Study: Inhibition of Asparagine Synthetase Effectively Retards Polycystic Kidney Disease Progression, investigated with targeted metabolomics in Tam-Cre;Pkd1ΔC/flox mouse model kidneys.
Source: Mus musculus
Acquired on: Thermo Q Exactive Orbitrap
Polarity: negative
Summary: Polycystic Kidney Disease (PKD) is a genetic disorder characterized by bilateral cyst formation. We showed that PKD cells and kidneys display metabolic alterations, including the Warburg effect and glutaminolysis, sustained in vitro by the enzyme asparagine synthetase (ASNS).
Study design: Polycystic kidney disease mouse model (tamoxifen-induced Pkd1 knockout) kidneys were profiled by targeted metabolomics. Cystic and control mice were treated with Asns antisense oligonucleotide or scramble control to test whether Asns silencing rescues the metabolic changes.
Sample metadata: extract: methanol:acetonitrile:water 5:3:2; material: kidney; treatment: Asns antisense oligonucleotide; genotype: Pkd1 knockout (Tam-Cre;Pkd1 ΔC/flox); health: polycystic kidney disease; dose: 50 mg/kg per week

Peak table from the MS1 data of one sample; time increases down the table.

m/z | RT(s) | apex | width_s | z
114.934 | 263 | 1.4e5 | 1 | -
127.001 | 264 | 2.4e5 | 2 | -
95.025 | 264 | 1.2e5 | 17 | -
126.965 | 264 | 4.4e5 | 9 | -
114.934 | 264 | 1.5e5 | 5 | -
99.020 | 266 | 1.6e5 | 16 | -
95.025 | 266 | 1.2e5 | 17 | -
107.025 | 266 | 6.0e4 | 3 | -
126.965 | 267 | 4.2e5 | 4 | -
80.917 | 267 | 4.1e5 | 13 | -
78.919 | 267 | 3.9e5 | 5 | -
127.001 | 267 | 2.4e5 | 2 | 1
132.923 | 267 | 1.2e5 | 16 | -
121.030 | 267 | 8.2e4 | 7 | -
99.006 | 268 | 1.5e5 | 5 | -
99.020 | 268 | 1.5e5 | 2 | -
195.906 | 268 | 3.0e5 | 27 | -
74.025 | 268 | 3.0e5 | 6 | -
75.009 | 268 | 2.3e5 | 11 | -
121.030 | 268 | 8.4e4 | 2 | -
109.041 | 269 | 2.1e5 | 5 | -
107.025 | 269 | 6.1e4 | 5 | -
127.001 | 269 | 2.3e5 | 1 | -
126.965 | 270 | 4.0e5 | 1 | -
75.009 | 270 | 2.5e5 | 1 | -
114.934 | 270 | 1.4e5 | 2 | -
85.004 | 271 | 1.2e5 | 13 | -
117.929 | 271 | 3.1e5 | 2 | -
99.006 | 271 | 1.3e5 | 1 | -
126.965 | 271 | 4.0e5 | 2 | -
127.001 | 271 | 2.2e5 | 1 | 1
68.014 | 271 | 3.6e5 | 39 | -
98.025 | 271 | 3.1e5 | 17 | -
97.041 | 271 | 2.3e5 | 5 | -
114.934 | 271 | 1.5e5 | 1 | -
132.923 | 271 | 1.3e5 | 3 | -
125.036 | 271 | 5.8e4 | 25 | -
122.036 | 271 | 5.8e4 | 15 | -
127.001 | 272 | 2.3e5 | 5 | 1
99.006 | 272 | 1.3e5 | 4 | -
